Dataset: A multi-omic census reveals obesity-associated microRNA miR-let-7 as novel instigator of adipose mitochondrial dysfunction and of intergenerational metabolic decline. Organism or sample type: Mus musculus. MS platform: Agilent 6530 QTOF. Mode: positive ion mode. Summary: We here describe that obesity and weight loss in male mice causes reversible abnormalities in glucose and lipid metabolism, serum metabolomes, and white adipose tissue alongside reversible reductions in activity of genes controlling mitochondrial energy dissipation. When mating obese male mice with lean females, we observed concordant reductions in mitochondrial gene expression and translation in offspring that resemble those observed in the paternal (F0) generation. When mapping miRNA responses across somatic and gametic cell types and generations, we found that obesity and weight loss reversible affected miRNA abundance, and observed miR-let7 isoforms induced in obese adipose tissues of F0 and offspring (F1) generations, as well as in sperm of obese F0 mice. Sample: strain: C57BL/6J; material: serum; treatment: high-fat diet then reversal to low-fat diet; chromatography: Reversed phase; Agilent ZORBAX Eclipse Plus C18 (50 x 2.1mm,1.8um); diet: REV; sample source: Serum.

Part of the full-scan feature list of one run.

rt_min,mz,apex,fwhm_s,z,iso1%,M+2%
8.25,556.857,1.7e3,1,-,-,-
8.25,488.869,1.7e3,2,-,-,-
8.25,343.129,4.1e3,2,1,27,-
8.25,411.116,2.2e3,1,-,-,-
8.25,194.116,1.8e3,2,-,-,-
8.25,479.099,1.6e3,2,-,-,-
8.25,624.844,1.4e3,1,-,-,-
8.25,760.814,1.4e3,1,-,-,-
8.25,515.086,1.3e3,1,-,-,-
8.25,692.828,1.3e3,2,-,-,-
8.25,583.074,1.0e3,2,-,-,-
8.25,964.778,1.0e3,2,-,-,-
8.25,547.090,9.1e2,1,-,-,-
8.26,615.078,1.0e3,2,-,-,-
8.26,118.121,8.5e2,2,-,-,-
8.26,363.926,9.0e2,4,-,-,-
8.27,567.889,9.4e2,5,-,-,-
8.27,363.933,8.5e2,5,-,-,-
8.27,907.828,7.5e2,2,-,-,-
8.27,771.855,8.2e2,6,-,-,-
8.27,1008.811,7.5e2,2,-,-,-
8.28,215.125,3.4e3,4,-,-,-
8.28,310.912,9.0e2,8,-,-,-
8.29,697.084,2.0e3,4,1,31,-
8.29,969.039,9.9e2,3,-,-,-
8.29,786.825,9.7e2,6,-,-,-
8.29,990.778,7.6e2,2,-,-,-
8.30,242.926,3.7e3,8,-,-,-
8.30,561.109,3.6e3,3,1,23,-
8.30,765.070,1.6e3,4,1,30,-
8.30,833.056,1.4e3,3,1,33,-
8.30,650.850,1.2e3,5,-,-,-
8.30,1037.022,7.6e2,3,-,-,-
8.30,629.097,2.3e3,4,-,-,-
8.30,446.887,1.5e3,9,-,-,-
8.30,922.795,1.2e3,6,1,41,-
8.30,901.049,1.1e3,3,1,37,-
8.30,691.310,1.1e3,2,-,-,-
8.30,718.839,8.8e2,6,-,-,-
8.30,106.950,7.8e2,2,-,-,-
8.31,378.901,1.5e3,7,-,-,-
8.31,514.876,1.2e3,9,-,-,-
8.31,582.863,1.1e3,7,-,-,-
8.31,854.810,8.5e2,7,-,-,-
8.31,459.271,7.5e2,2,-,-,-
8.31,526.423,7.3e2,6,-,-,-
8.32,399.178,2.3e3,1,1,18,-
8.32,467.170,8.7e2,2,-,-,-
8.32,373.121,7.9e2,3,-,-,-
8.32,273.169,1.8e3,4,-,-,-
8.32,475.133,7.7e2,2,-,-,-
8.33,339.158,1.6e3,2,-,-,-
8.33,482.407,7.7e2,5,-,-,-
8.33,273.166,2.0e3,2,-,-,-
8.33,394.350,9.0e2,2,-,-,-
8.33,103.132,7.4e2,5,-,-,-
8.34,439.151,3.6e3,2,-,-,-
8.34,575.127,1.6e3,2,-,-,-
8.34,149.128,1.6e3,6,-,-,-
8.34,443.207,1.2e3,1,-,-,-
8.34,145.079,1.2e3,1,-,-,-
8.34,643.116,1.1e3,3,-,-,-
8.34,711.100,1.0e3,3,-,-,-
8.34,178.123,8.4e2,4,-,-,-
8.34,416.268,8.2e2,1,-,-,-
8.35,507.139,2.2e3,3,-,-,-
8.35,182.191,2.2e3,3,-,-,-
8.35,643.107,1.1e3,3,-,-,-
8.35,106.951,7.3e2,3,-,-,-
8.35,331.212,1.3e3,3,-,-,-
8.35,465.249,7.0e2,3,-,-,-
8.36,304.301,3.1e3,2,-,-,-
8.36,274.275,3.0e3,2,-,-,-
8.36,272.265,1.4e3,2,-,-,-
8.36,290.270,1.3e3,2,-,-,-
8.36,443.319,1.2e3,3,-,-,-
8.36,200.238,1.0e3,2,-,-,-
8.36,362.338,8.6e2,4,-,-,-
8.36,305.310,8.2e2,1,-,-,-
8.36,380.339,8.0e2,2,-,-,-
8.36,301.288,7.1e2,2,-,-,-
8.36,332.331,2.0e3,2,-,-,-
8.36,230.249,1.8e3,3,-,-,-
8.36,298.349,1.7e3,3,-,-,-
8.36,402.358,1.1e3,2,-,-,-
8.36,478.323,9.8e2,2,-,-,-
8.36,270.317,9.0e2,2,-,-,-
8.36,106.088,7.3e2,5,-,-,-
8.37,899.446,1.1e3,3,-,-,-
8.37,458.278,1.8e3,5,1,37,-
8.38,118.086,1.3e3,5,-,-,-
8.38,861.610,9.2e2,8,-,-,-
8.39,140.068,9.0e2,5,-,-,-
8.39,426.311,8.4e2,6,-,-,-
8.39,121.140,2.1e3,39,-,-,-
8.39,900.441,9.4e2,13,-,-,-
8.40,114.067,1.4e3,24,-,-,-
8.40,312.361,1.3e3,2,-,-,-
8.41,276.167,1.1e3,5,-,-,-
8.41,195.125,8.4e2,4,-,-,-
8.41,150.027,9.2e2,4,-,-,-
8.42,227.127,1.2e3,2,-,-,-
8.42,388.394,2.1e3,2,1,26,-
8.43,860.613,2.1e3,33,-,-,-
8.43,195.122,9.3e2,12,-,-,-
8.43,443.311,1.5e3,5,-,-,-
8.43,122.094,1.2e3,7,-,-,-
8.43,158.154,7.3e2,6,-,-,-
8.43,438.378,6.7e2,14,-,-,-
8.44,894.488,1.2e3,8,-,-,-
8.44,335.222,1.1e3,6,-,-,-
8.44,263.075,6.9e2,5,-,-,-
8.44,327.195,6.9e2,10,-,-,-
8.45,145.077,1.4e3,3,-,-,-
8.45,435.330,9.4e2,6,-,-,-
8.46,85.102,2.7e3,70,-,-,-
8.46,122.091,1.4e3,3,-,-,-
8.46,57.071,1.3e3,29,-,-,-
8.46,294.180,7.9e2,3,-,-,-
8.46,147.985,1.0e3,3,-,-,-
8.47,447.347,2.3e3,51,-,-,-
8.47,443.314,1.1e3,4,-,-,-
8.47,178.123,7.2e2,11,-,-,-
8.47,100.183,6.9e2,4,-,-,-
8.47,178.121,6.9e2,6,-,-,-
8.48,391.281,1.3e3,3,-,-,-
8.48,663.452,8.7e2,5,-,-,-
8.48,263.079,6.9e2,12,-,-,-
8.48,294.177,9.4e2,6,-,-,-
8.48,147.077,7.2e2,2,-,-,-
8.49,894.484,1.0e3,22,-,-,-
8.49,435.327,9.8e2,5,-,-,-
8.49,459.280,8.0e2,2,-,-,-
8.49,227.124,1.1e3,5,-,-,-
8.49,450.321,7.4e2,6,-,-,-
8.49,900.452,7.4e2,5,-,-,-
8.50,422.325,1.5e3,25,-,-,-
8.50,147.982,1.1e3,5,-,-,-
8.50,405.304,9.3e2,3,-,-,-
8.50,485.186,9.2e2,3,-,-,-
8.50,601.443,7.5e2,10,-,-,-
8.51,417.300,1.7e3,16,-,-,-
8.51,150.025,1.2e3,4,-,-,-
8.51,703.484,1.2e3,3,-,-,-
8.51,455.297,1.8e3,9,-,-,-
8.51,391.285,1.6e3,23,-,-,-
8.51,480.238,1.4e3,7,-,-,-
8.52,100.157,1.3e3,6,-,-,-
8.52,145.112,9.4e2,9,-,-,-
8.52,974.810,7.5e2,9,-,-,-
8.52,579.435,7.5e2,5,-,-,-
8.52,371.156,7.2e2,5,-,-,-
8.52,377.228,8.2e2,2,-,-,-
8.53,473.267,8.7e2,5,-,-,-
8.53,410.474,7.3e2,2,-,-,-
8.53,458.285,1.4e3,5,-,-,-
8.53,274.275,7.7e2,7,-,-,-
8.54,184.984,8.6e2,2,-,-,-
8.54,722.510,7.8e2,12,-,-,-
8.54,1013.671,6.9e2,10,-,-,-
8.54,443.308,1.2e3,4,-,-,-
8.54,64.081,9.4e2,12,-,-,-
8.55,147.985,1.1e3,4,-,-,-
8.55,915.413,7.5e2,20,1,65,49
8.55,100.184,7.1e2,7,-,-,-
8.55,899.432,1.2e3,4,-,-,-
8.55,448.347,9.3e2,15,-,-,-
8.56,271.187,1.8e3,3,-,-,-
8.56,249.205,1.4e3,4,-,-,-
8.56,257.301,9.8e2,4,-,-,-
8.57,121.170,1.2e3,8,-,-,-
8.57,997.692,9.6e2,18,1,75,-
8.57,557.420,6.9e2,6,-,-,-
8.58,261.134,8.5e2,4,-,-,-
8.58,352.338,7.7e2,12,-,-,-
8.59,71.086,3.4e3,69,-,-,-
8.59,257.305,1.1e3,6,-,-,-
8.59,158.154,8.1e2,5,-,-,-
8.59,293.175,3.7e3,67,-,-,-
8.59,405.297,1.2e3,15,-,-,-
8.59,473.273,7.4e2,5,-,-,-
8.59,999.694,7.1e2,23,1,53,-
8.60,145.079,1.8e3,8,-,-,-
8.60,485.193,1.3e3,12,-,-,-
8.60,150.027,1.1e3,18,-,-,-
8.60,128.151,7.9e2,8,-,-,-
8.60,103.131,1.2e3,16,-,-,-
8.60,182.188,9.7e2,3,-,-,-
8.60,149.123,9.3e2,16,-,-,-
8.60,363.216,7.9e2,4,-,-,-
8.60,360.341,7.6e2,16,-,-,-
8.60,407.202,7.3e2,4,-,-,-
8.62,229.270,9.7e2,12,-,-,-
8.62,90.935,6.8e2,7,-,-,-
8.62,406.206,1.6e3,5,-,-,-
8.62,124.084,7.1e2,5,-,-,-
8.63,122.092,1.3e3,12,-,-,-
8.63,59.061,1.0e3,12,-,-,-
8.64,455.300,2.1e3,9,-,-,-
8.64,227.126,1.6e3,11,-,-,-
